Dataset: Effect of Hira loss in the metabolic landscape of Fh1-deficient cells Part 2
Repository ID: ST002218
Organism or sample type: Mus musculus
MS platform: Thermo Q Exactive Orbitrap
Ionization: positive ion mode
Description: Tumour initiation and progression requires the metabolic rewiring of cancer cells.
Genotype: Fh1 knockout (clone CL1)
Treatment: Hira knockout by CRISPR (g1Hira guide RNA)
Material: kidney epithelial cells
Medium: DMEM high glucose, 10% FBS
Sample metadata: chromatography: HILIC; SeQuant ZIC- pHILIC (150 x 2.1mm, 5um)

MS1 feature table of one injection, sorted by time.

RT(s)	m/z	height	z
727	209.059	2.0e5	-
727	126.055	1.9e5	-
727	353.920	1.9e5	-
728	137.046	1.8e5	-
728	653.785	1.3e5	-
730	336.894	8.5e5	-
730	221.077	3.8e5	-
730	357.934	1.7e5	-
730	400.900	1.4e5	-
731	433.887	6.9e5	-
731	116.011	6.7e5	-
731	414.884	4.5e5	-
731	507.918	4.0e5	-
731	814.146	2.0e5	-
731	703.872	1.6e5	-
732	196.961	1.0e6	-
732	392.915	3.6e5	-
732	294.938	3.6e5	-
732	311.964	3.3e5	-
732	409.941	3.1e5	-
732	605.895	2.6e5	-
732	213.987	2.3e5	-
732	490.892	2.2e5	-
732	801.849	1.9e5	-
732	588.868	1.7e5	-
733	430.861	1.9e5	-
733	814.054	1.8e5	-
733	549.288	1.5e5	-
735	146.980	5.6e5	-
735	273.119	1.7e5	-
736	304.161	1.3e5	-
737	223.075	9.0e5	-
737	248.087	3.8e5	-
738	338.076	8.1e5	1
738	549.510	1.7e5	-
740	814.331	1.7e5	-
740	184.048	1.6e5	-
740	658.741	1.3e5	-
741	212.105	2.3e5	-
742	163.098	1.4e5	-
